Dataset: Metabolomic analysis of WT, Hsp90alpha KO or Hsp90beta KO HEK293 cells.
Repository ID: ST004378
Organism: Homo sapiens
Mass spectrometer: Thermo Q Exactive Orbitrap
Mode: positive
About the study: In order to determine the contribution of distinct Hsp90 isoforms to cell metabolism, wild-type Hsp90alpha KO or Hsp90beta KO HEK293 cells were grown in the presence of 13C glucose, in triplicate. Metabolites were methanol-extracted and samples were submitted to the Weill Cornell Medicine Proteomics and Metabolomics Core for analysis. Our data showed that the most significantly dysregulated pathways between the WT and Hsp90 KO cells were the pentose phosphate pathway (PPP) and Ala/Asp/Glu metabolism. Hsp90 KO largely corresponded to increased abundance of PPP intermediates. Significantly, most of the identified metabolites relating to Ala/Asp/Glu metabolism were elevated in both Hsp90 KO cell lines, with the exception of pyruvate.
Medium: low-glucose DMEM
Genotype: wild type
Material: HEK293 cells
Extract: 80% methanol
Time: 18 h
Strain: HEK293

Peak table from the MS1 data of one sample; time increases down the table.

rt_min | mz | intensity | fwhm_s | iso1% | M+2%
9.96 | 416.035 | 9.8e4 | 5 | - | -
9.96 | 194.084 | 9.2e4 | 10 | - | -
9.96 | 515.089 | 9.2e4 | 6 | - | -
9.96 | 194.117 | 9.0e4 | 14 | - | -
9.96 | 124.039 | 8.4e4 | 13 | - | -
9.96 | 366.012 | 8.1e4 | 5 | - | -
9.96 | 230.186 | 8.0e4 | 10 | - | -
9.96 | 138.055 | 7.3e4 | 14 | - | -
9.96 | 167.081 | 6.4e4 | 8 | - | -
9.96 | 97.076 | 6.4e4 | 16 | - | -
9.96 | 568.156 | 6.4e4 | 6 | - | -
9.96 | 263.010 | 6.1e4 | 5 | - | -
9.96 | 191.164 | 6.1e4 | 16 | - | -
9.96 | 230.027 | 5.8e4 | 7 | - | -
9.96 | 153.066 | 5.7e4 | 12 | - | -
9.96 | 108.056 | 5.5e4 | 10 | - | -
9.96 | 347.101 | 5.4e4 | 7 | - | -
9.96 | 394.054 | 5.4e4 | 5 | - | -
9.96 | 285.013 | 4.4e4 | 6 | - | -
9.98 | 196.064 | 2.0e5 | 11 | - | -
9.98 | 173.021 | 1.6e5 | 12 | - | -
9.98 | 366.043 | 1.4e5 | 6 | - | -
9.98 | 244.165 | 1.3e5 | 14 | - | -
9.98 | 310.120 | 1.2e5 | 7 | - | -
9.98 | 250.067 | 1.2e5 | 8 | - | -
9.98 | 440.142 | 9.3e4 | 12 | - | -
9.98 | 382.008 | 7.5e4 | 6 | - | -
9.98 | 215.157 | 7.3e4 | 23 | - | -
9.98 | 246.181 | 7.2e4 | 7 | - | -
9.98 | 175.119 | 7.1e4 | 15 | - | -
9.98 | 142.086 | 6.1e4 | 8 | - | -
9.98 | 643.205 | 6.0e4 | 6 | - | -
9.98 | 381.079 | 5.2e4 | 6 | - | -
9.98 | 111.092 | 4.6e4 | 14 | - | -
10.00 | 150.058 | 1.9e5 | 16 | - | -
10.00 | 304.161 | 1.7e5 | 12 | - | -
10.00 | 163.071 | 1.6e5 | 10 | - | -
10.00 | 111.026 | 1.2e5 | 11 | - | -
10.00 | 257.023 | 1.1e5 | 8 | - | -
10.00 | 151.054 | 1.1e5 | 7 | - | -
10.00 | 128.082 | 8.1e4 | 11 | - | -
10.00 | 115.095 | 7.2e4 | 19 | - | -
10.00 | 404.019 | 7.2e4 | 5 | - | -
10.00 | 594.116 | 7.0e4 | 5 | - | -
10.00 | 117.074 | 6.7e4 | 16 | - | -
10.00 | 236.113 | 6.1e4 | 12 | - | -
10.00 | 481.092 | 5.9e4 | 5 | - | -
10.00 | 139.086 | 5.8e4 | 8 | - | -
10.00 | 453.175 | 5.4e4 | 10 | - | -
10.00 | 491.058 | 4.8e4 | 6 | - | -
10.00 | 202.123 | 4.8e4 | 10 | - | -
10.00 | 98.984 | 4.7e4 | 6 | - | -
10.00 | 171.138 | 4.7e4 | 12 | - | -
10.00 | 70.065 | 4.5e4 | 10 | - | -
10.02 | 143.048 | 3.8e5 | 5 | - | -
10.02 | 469.075 | 3.0e5 | 7 | - | -
10.02 | 382.038 | 2.3e5 | 7 | - | -
10.02 | 184.073 | 2.3e5 | 15 | - | -
10.02 | 447.121 | 1.7e5 | 8 | - | -
10.02 | 219.047 | 1.1e5 | 6 | - | -
10.02 | 176.037 | 1.0e5 | 7 | - | -
10.02 | 344.061 | 1.0e5 | 7 | - | -
10.02 | 189.123 | 9.6e4 | 14 | - | -
10.02 | 118.123 | 9.0e4 | 27 | - | -
10.02 | 471.071 | 8.3e4 | 5 | - | -
10.02 | 681.155 | 7.7e4 | 5 | - | -
10.02 | 193.064 | 7.0e4 | 10 | - | -
10.02 | 606.106 | 6.8e4 | 5 | - | -
10.02 | 420.014 | 6.4e4 | 5 | - | -
10.02 | 182.032 | 6.2e4 | 16 | - | -
10.02 | 304.100 | 6.2e4 | 7 | - | -
10.02 | 186.106 | 5.4e4 | 12 | - | -
10.02 | 149.071 | 5.3e4 | 14 | - | -
10.02 | 195.122 | 5.1e4 | 10 | - | -
10.02 | 513.125 | 4.7e4 | 7 | - | -
10.02 | 103.124 | 4.7e4 | 7 | - | -
10.02 | 207.159 | 4.3e4 | 7 | - | -
10.04 | 452.143 | 2.7e5 | 8 | - | -
10.04 | 360.055 | 2.4e5 | 6 | - | -
10.04 | 594.090 | 1.8e5 | 6 | - | -
10.04 | 577.157 | 1.2e5 | 6 | - | -
10.04 | 697.149 | 1.2e5 | 6 | - | -
10.04 | 507.053 | 1.2e5 | 7 | - | -
10.04 | 741.086 | 8.2e4 | 5 | - | -
10.04 | 273.018 | 7.9e4 | 7 | - | -
10.04 | 189.030 | 7.5e4 | 7 | - | -
10.04 | 361.207 | 6.8e4 | 7 | - | -
10.04 | 125.090 | 6.7e4 | 20 | - | -
10.04 | 272.171 | 6.6e4 | 11 | - | -
10.04 | 398.003 | 6.5e4 | 5 | - | -
10.04 | 158.117 | 6.4e4 | 12 | - | -
10.04 | 156.102 | 5.9e4 | 6 | - | -
10.04 | 420.259 | 5.8e4 | 12 | - | -
10.04 | 135.101 | 5.6e4 | 8 | - | -
10.04 | 111.024 | 5.5e4 | 8 | - | -
10.04 | 102.131 | 5.0e4 | 7 | - | -
10.04 | 169.097 | 4.8e4 | 5 | - | -
10.04 | 199.169 | 4.5e4 | 7 | - | -
10.04 | 126.074 | 4.4e4 | 6 | - | -
10.04 | 169.079 | 3.8e4 | 10 | - | -
10.06 | 757.082 | 1.6e5 | 6 | - | -
10.06 | 827.186 | 1.4e5 | 5 | - | -
10.06 | 142.122 | 1.1e5 | 32 | - | -
10.06 | 702.171 | 1.0e5 | 6 | - | -
10.06 | 719.104 | 7.7e4 | 5 | - | -
10.06 | 462.181 | 7.4e4 | 15 | - | -
10.06 | 507.120 | 7.4e4 | 5 | - | -
10.06 | 162.076 | 6.6e4 | 12 | - | -
10.06 | 230.121 | 5.6e4 | 12 | - | -
10.06 | 135.055 | 5.4e4 | 12 | - | -
10.06 | 146.165 | 5.4e4 | 6 | - | -
10.06 | 232.118 | 4.4e4 | 11 | - | -
10.06 | 132.053 | 4.3e4 | 8 | - | -
10.08 | 735.099 | 2.9e5 | 8 | - | -
10.08 | 775.073 | 1.4e5 | 11 | - | -
10.08 | 860.113 | 1.4e5 | 7 | - | -
10.08 | 195.087 | 1.4e5 | 27 | - | -
10.08 | 737.096 | 8.0e4 | 6 | - | -
10.08 | 128.107 | 6.5e4 | 16 | - | -
10.08 | 136.112 | 6.2e4 | 8 | - | -
10.08 | 156.113 | 6.0e4 | 14 | - | -
10.08 | 165.113 | 5.0e4 | 10 | - | -
10.10 | 495.109 | 2.4e5 | 9 | - | -
10.10 | 170.092 | 1.5e5 | 23 | - | -
10.10 | 593.151 | 9.5e4 | 8 | - | -
10.10 | 264.107 | 8.2e4 | 26 | - | -
10.10 | 864.234 | 7.9e4 | 5 | - | -
10.10 | 81.053 | 6.7e4 | 4 | - | -
10.10 | 144.065 | 6.6e4 | 11 | - | -
10.10 | 631.139 | 6.1e4 | 5 | - | -
10.10 | 531.120 | 5.8e4 | 6 | - | -
10.12 | 117.066 | 3.3e5 | 7 | - | -
10.12 | 116.107 | 2.1e5 | 153 | - | -
10.12 | 220.118 | 1.4e5 | 4 | - | -
10.12 | 620.123 | 1.3e5 | 9 | - | -
10.12 | 745.137 | 1.0e5 | 7 | - | -
10.12 | 141.066 | 9.4e4 | 13 | - | -
10.12 | 246.022 | 7.7e4 | 6 | - | -
10.14 | 897.163 | 3.5e5 | 9 | 42 | 23
10.14 | 108.011 | 2.6e5 | 11 | - | -
10.14 | 115.087 | 2.1e5 | 25 | - | -
10.14 | 103.086 | 1.9e5 | 18 | - | -
10.14 | 222.107 | 1.6e5 | 8 | - | -
10.14 | 306.085 | 1.5e5 | 8 | - | -
10.14 | 543.174 | 1.4e5 | 8 | - | -
10.14 | 397.105 | 1.3e5 | 11 | - | -
10.14 | 207.097 | 1.3e5 | 7 | - | -
10.14 | 114.055 | 1.2e5 | 4 | - | -
10.14 | 247.128 | 1.2e5 | 23 | - | -
10.14 | 544.101 | 8.1e4 | 7 | - | -
10.16 | 127.019 | 3.9e5 | 13 | - | -
10.16 | 272.090 | 3.1e5 | 9 | - | -
10.16 | 518.092 | 3.0e5 | 12 | - | -
10.16 | 270.127 | 2.7e5 | 20 | - | -
10.16 | 147.123 | 2.6e5 | 5 | - | -
10.16 | 144.695 | 1.9e5 | 7 | - | -
10.16 | 503.061 | 1.9e5 | 8 | - | -
10.16 | 190.118 | 1.8e5 | 7 | - | -
10.16 | 164.784 | 1.8e5 | 5 | - | -
10.16 | 145.044 | 1.6e5 | 12 | - | -
10.16 | 134.273 | 1.6e5 | 11 | - | -
10.16 | 489.191 | 1.4e5 | 5 | - | -
10.16 | 117.519 | 1.1e5 | 5 | - | -
10.18 | 151.090 | 3.5e5 | 12 | - | -
10.18 | 751.095 | 3.0e5 | 6 | - | -
10.18 | 142.238 | 2.8e5 | 11 | - | -
10.18 | 173.883 | 2.6e5 | 9 | - | -
10.18 | 218.102 | 2.5e5 | 50 | - | -
10.18 | 112.427 | 2.2e5 | 9 | - | -
10.18 | 200.608 | 1.8e5 | 11 | - | -
10.18 | 149.515 | 1.7e5 | 8 | - | -
10.18 | 195.097 | 1.7e5 | 6 | - | -
10.18 | 432.171 | 1.6e5 | 13 | - | -
10.18 | 393.077 | 9.4e4 | 12 | - | -
10.18 | 378.046 | 9.0e4 | 8 | - | -
10.18 | 876.106 | 7.6e4 | 9 | - | -
10.18 | 870.149 | 5.0e4 | 9 | - | -
10.20 | 152.164 | 2.9e5 | 8 | - | -
10.20 | 126.016 | 2.8e5 | 15 | - | -
10.20 | 465.098 | 2.7e5 | 11 | - | -
10.20 | 287.135 | 2.3e5 | 16 | - | -
10.20 | 172.074 | 1.9e5 | 8 | - | -
10.20 | 325.112 | 1.9e5 | 16 | - | -
10.20 | 85.028 | 1.8e5 | 9 | - | -
10.20 | 93.323 | 8.6e4 | 8 | - | -
10.20 | 168.900 | 8.2e4 | 12 | - | -
10.20 | 855.091 | 7.3e4 | 7 | - | -
10.22 | 781.083 | 3.1e5 | 9 | - | -
10.22 | 103.799 | 3.0e5 | 14 | - | -
10.22 | 590.112 | 2.0e5 | 7 | - | -
10.22 | 344.041 | 1.9e5 | 5 | - | -
10.22 | 146.833 | 1.5e5 | 12 | - | -
10.22 | 774.076 | 9.3e4 | 18 | - | -
10.22 | 715.127 | 8.9e4 | 9 | - | -
10.22 | 84.559 | 8.0e4 | 6 | - | -
10.22 | 79.006 | 7.5e4 | 6 | - | -
10.22 | 84.764 | 5.4e4 | 11 | - | -
10.23 | 391.053 | 3.8e5 | 16 | - | -
10.23 | 554.056 | 3.7e5 | 14 | - | -
10.23 | 789.071 | 2.8e5 | 7 | - | -
10.23 | 79.228 | 2.3e5 | 14 | - | -
10.23 | 287.043 | 2.3e5 | 15 | - | -
10.23 | 75.031 | 1.7e5 | 9 | - | -
10.23 | 556.053 | 1.0e5 | 12 | - | -
10.23 | 147.322 | 9.6e4 | 12 | - | -
10.23 | 79.227 | 8.8e4 | 14 | - | -
10.23 | 129.223 | 8.4e4 | 12 | - | -
10.23 | 225.244 | 6.7e4 | 11 | - | -
10.23 | 79.672 | 6.5e4 | 9 | - | -
10.23 | 76.240 | 5.9e4 | 11 | - | -
10.23 | 261.137 | 5.3e4 | 13 | - | -
10.25 | 721.054 | 3.9e5 | 16 | - | -
10.25 | 130.040 | 2.5e5 | 11 | - | -
10.25 | 607.058 | 2.5e5 | 8 | - | -
10.25 | 252.107 | 2.4e5 | 12 | - | -
10.25 | 180.086 | 2.1e5 | 16 | - | -
10.25 | 283.121 | 2.1e5 | 16 | - | -
10.25 | 85.052 | 1.8e5 | 11 | - | -
10.25 | 93.560 | 1.7e5 | 11 | - | -
10.25 | 102.380 | 6.3e4 | 9 | - | -
10.27 | 553.058 | 3.7e5 | 14 | - | -
10.27 | 95.881 | 1.6e5 | 6 | - | -
10.27 | 86.763 | 9.3e4 | 4 | - | -
10.27 | 102.074 | 9.3e4 | 22 | - | -
10.27 | 106.515 | 8.8e4 | 11 | - | -
10.27 | 79.449 | 7.9e4 | 11 | - | -
10.27 | 136.112 | 5.1e4 | 12 | - | -
10.29 | 393.050 | 3.9e5 | 14 | - | -
10.29 | 147.055 | 3.2e5 | 7 | - | -
10.29 | 442.059 | 2.7e5 | 13 | - | -
10.29 | 181.037 | 2.5e5 | 12 | - | -
10.29 | 283.049 | 2.3e5 | 18 | - | -
10.29 | 86.060 | 2.2e5 | 30 | - | -
10.29 | 395.047 | 1.7e5 | 13 | - | -
10.29 | 136.089 | 1.7e5 | 7 | - | -
10.29 | 503.049 | 1.5e5 | 11 | - | -
10.29 | 216.128 | 1.5e5 | 5 | - | -
10.29 | 130.032 | 1.4e5 | 15 | - | -
10.29 | 253.645 | 1.2e5 | 9 | - | -
10.29 | 874.073 | 7.8e4 | 16 | 81 | -
10.31 | 551.061 | 2.8e5 | 13 | - | -
10.31 | 718.057 | 2.2e5 | 15 | - | -
10.31 | 555.055 | 2.0e5 | 14 | - | -
10.31 | 79.450 | 1.9e5 | 14 | - | -
10.31 | 550.062 | 1.9e5 | 12 | - | -
10.31 | 87.044 | 1.8e5 | 19 | - | -
10.31 | 79.006 | 1.8e5 | 9 | - | -
10.31 | 389.055 | 1.8e5 | 13 | - | -
10.31 | 450.047 | 1.7e5 | 12 | - | -
10.31 | 658.065 | 1.6e5 | 12 | - | -
10.31 | 609.054 | 1.3e5 | 9 | - | -
10.31 | 495.062 | 1.2e5 | 11 | - | -
10.31 | 145.049 | 1.0e5 | 19 | - | -
10.31 | 270.051 | 7.0e4 | 12 | - | -
10.31 | 490.407 | 6.2e4 | 12 | - | -
10.33 | 497.058 | 3.0e5 | 14 | - | -
10.33 | 310.112 | 2.6e5 | 11 | - | -
10.33 | 198.010 | 2.6e5 | 22 | - | -
10.33 | 101.060 | 2.1e5 | 19 | - | -
10.33 | 100.076 | 2.1e5 | 36 | - | -
10.33 | 648.061 | 1.3e5 | 7 | - | -
10.33 | 660.063 | 1.3e5 | 14 | - | -
10.33 | 292.102 | 1.2e5 | 9 | - | -
10.33 | 200.007 | 1.1e5 | 12 | - | -
10.33 | 147.103 | 1.1e5 | 19 | - | -
10.33 | 723.051 | 1.1e5 | 11 | - | -
10.33 | 524.049 | 6.5e4 | 7 | - | -
10.35 | 274.092 | 2.3e5 | 14 | - | -
10.35 | 127.039 | 1.5e5 | 20 | - | -
10.35 | 873.073 | 1.3e5 | 11 | - | -
10.35 | 152.049 | 1.2e5 | 14 | - | -
10.35 | 871.076 | 1.1e5 | 9 | - | -
10.35 | 339.048 | 8.8e4 | 8 | - | -
10.35 | 382.118 | 8.2e4 | 9 | - | -
10.37 | 710.070 | 2.7e5 | 16 | - | -
10.37 | 501.051 | 1.9e5 | 18 | - | -
10.37 | 404.235 | 1.0e5 | 6 | - | -
10.37 | 662.059 | 8.7e4 | 8 | - | -
10.37 | 313.123 | 5.3e4 | 7 | - | -
10.37 | 362.101 | 4.9e4 | 8 | - | -
10.39 | 135.067 | 2.7e5 | 6 | - | -
10.39 | 300.138 | 1.6e5 | 14 | - | -
10.39 | 151.096 | 1.6e5 | 31 | - | -
10.39 | 128.071 | 1.4e5 | 40 | - | -
10.39 | 295.000 | 1.1e5 | 7 | - | -
10.39 | 130.064 | 1.0e5 | 9 | - | -
10.39 | 105.074 | 1.0e5 | 20 | - | -
10.39 | 413.997 | 9.6e4 | 8 | - | -
10.39 | 107.070 | 9.5e4 | 6 | - | -
10.39 | 391.193 | 9.2e4 | 12 | - | -
10.39 | 209.987 | 8.8e4 | 15 | - | -
10.39 | 295.095 | 7.9e4 | 13 | - | -
10.39 | 211.984 | 4.1e4 | 7 | - | -
10.41 | 418.155 | 1.9e5 | 8 | - | -
10.41 | 420.014 | 1.6e5 | 9 | - | -
10.41 | 273.018 | 1.6e5 | 12 | - | -
10.41 | 211.012 | 1.4e5 | 8 | - | -
10.41 | 330.009 | 1.3e5 | 13 | - | -
10.41 | 531.074 | 1.1e5 | 4 | - | -
10.41 | 316.981 | 8.8e4 | 9 | - | -
10.41 | 294.118 | 8.0e4 | 7 | - | -
10.41 | 112.023 | 4.3e4 | 5 | - | -
10.41 | 125.090 | 3.8e4 | 7 | - | -
10.43 | 182.081 | 3.6e5 | 5 | - | -
10.43 | 72.081 | 2.6e5 | 7 | - | -
10.43 | 189.030 | 1.8e5 | 17 | - | -
10.43 | 166.053 | 1.5e5 | 5 | - | -
10.43 | 246.022 | 1.5e5 | 12 | - | -
10.43 | 168.043 | 1.4e5 | 12 | - | -
10.43 | 230.044 | 1.2e5 | 5 | - | -
10.43 | 415.143 | 1.1e5 | 5 | - | -
10.43 | 195.097 | 1.1e5 | 27 | - | -
10.43 | 175.119 | 9.5e4 | 5 | - | -
10.43 | 143.081 | 8.3e4 | 32 | - | -
10.43 | 151.047 | 7.7e4 | 7 | - | -
10.43 | 215.157 | 4.9e4 | 27 | - | -
10.43 | 150.000 | 4.5e4 | 14 | - | -
10.45 | 136.071 | 2.7e5 | 11 | - | -
10.45 | 290.123 | 2.0e5 | 15 | - | -
10.45 | 310.120 | 1.8e5 | 12 | - | -
10.45 | 151.071 | 1.6e5 | 7 | - | -
10.45 | 171.055 | 1.3e5 | 13 | - | -
10.45 | 191.040 | 1.1e5 | 6 | - | -
10.45 | 74.023 | 1.1e5 | 9 | - | -
10.45 | 314.134 | 8.7e4 | 8 | - | -
10.45 | 126.066 | 8.3e4 | 25 | - | -
10.45 | 92.075 | 5.3e4 | 7 | - | -
10.45 | 168.076 | 4.4e4 | 9 | - | -
10.47 | 192.039 | 3.9e5 | 11 | - | -
10.47 | 87.055 | 3.8e5 | 12 | - | -
10.47 | 222.055 | 2.8e5 | 34 | - | -
10.47 | 914.144 | 2.2e5 | 13 | - | -
10.47 | 333.176 | 1.8e5 | 13 | - | -
10.47 | 116.034 | 1.6e5 | 13 | - | -
10.47 | 317.054 | 1.4e5 | 5 | - | -
10.47 | 134.058 | 1.4e5 | 9 | - | -
10.47 | 96.044 | 1.3e5 | 26 | - | -
10.47 | 936.125 | 1.1e5 | 7 | - | -
10.47 | 301.187 | 1.0e5 | 14 | - | -
10.47 | 325.127 | 9.4e4 | 7 | - | -
10.47 | 246.156 | 9.2e4 | 6 | - | -
10.47 | 264.049 | 8.6e4 | 7 | - | -
10.47 | 196.073 | 8.3e4 | 13 | - | -
10.47 | 632.151 | 7.6e4 | 6 | - | -
10.47 | 97.040 | 4.8e4 | 6 | - | -
10.47 | 304.100 | 4.7e4 | 7 | - | -
10.47 | 228.044 | 3.7e4 | 8 | - | -
10.49 | 157.061 | 1.5e5 | 9 | - | -
10.49 | 295.072 | 1.4e5 | 7 | - | -
10.49 | 963.278 | 1.4e5 | 12 | - | -
10.49 | 206.077 | 1.2e5 | 18 | - | -
10.49 | 385.128 | 1.1e5 | 18 | - | -
10.49 | 204.134 | 1.0e5 | 14 | - | -
10.49 | 172.097 | 9.9e4 | 25 | - | -
10.49 | 387.198 | 9.4e4 | 6 | - | -
10.49 | 258.075 | 9.3e4 | 6 | - | -
10.49 | 350.121 | 8.8e4 | 8 | - | -
10.49 | 241.049 | 7.8e4 | 28 | - | -
10.49 | 173.092 | 7.0e4 | 24 | - | -
10.49 | 149.071 | 6.6e4 | 19 | - | -
10.49 | 213.142 | 5.9e4 | 21 | - | -
10.49 | 73.052 | 4.3e4 | 5 | - | -
10.49 | 135.102 | 4.3e4 | 7 | - | -
10.49 | 250.031 | 4.2e4 | 7 | - | -
10.49 | 246.079 | 3.2e4 | 9 | - | -
10.51 | 172.062 | 2.8e5 | 14 | - | -
10.51 | 157.074 | 2.0e5 | 23 | - | -
10.51 | 77.036 | 1.7e5 | 13 | - | -
10.51 | 73.901 | 9.7e4 | 6 | - | -
10.51 | 197.165 | 9.7e4 | 21 | - | -
10.51 | 225.053 | 8.8e4 | 17 | - | -
10.51 | 115.095 | 8.6e4 | 21 | - | -
10.51 | 329.193 | 7.8e4 | 13 | - | -
10.51 | 393.161 | 7.7e4 | 12 | - | -
10.51 | 325.022 | 5.0e4 | 8 | - | -
10.51 | 94.053 | 3.8e4 | 13 | - | -
10.51 | 120.056 | 2.9e4 | 8 | - | -
10.53 | 130.061 | 3.3e5 | 11 | - | -
10.53 | 811.112 | 3.0e5 | 19 | 50 | -
10.53 | 363.187 | 2.2e5 | 12 | - | -
10.53 | 195.087 | 1.8e5 | 31 | - | -
10.53 | 170.065 | 1.8e5 | 10 | - | -
10.53 | 163.071 | 1.7e5 | 14 | - | -
10.53 | 244.165 | 1.7e5 | 23 | - | -
10.53 | 738.115 | 1.1e5 | 13 | 98 | -
10.53 | 156.083 | 1.1e5 | 14 | - | -
10.53 | 156.070 | 1.0e5 | 17 | - | -
10.53 | 399.074 | 1.0e5 | 6 | - | -
10.53 | 794.146 | 9.2e4 | 14 | - | -
10.53 | 141.066 | 8.7e4 | 19 | - | -
10.53 | 83.483 | 7.4e4 | 10 | - | -
10.53 | 317.130 | 6.6e4 | 9 | - | -
10.53 | 82.048 | 6.4e4 | 19 | - | -
10.53 | 74.346 | 4.9e4 | 12 | - | -
10.55 | 675.106 | 2.6e5 | 15 | 60 | -
10.55 | 335.070 | 2.5e5 | 12 | - | -
10.55 | 73.788 | 2.4e5 | 17 | - | -
10.55 | 171.113 | 2.2e5 | 31 | - | -
10.55 | 833.165 | 1.9e5 | 10 | 32 | -
10.55 | 272.171 | 1.9e5 | 19 | - | -
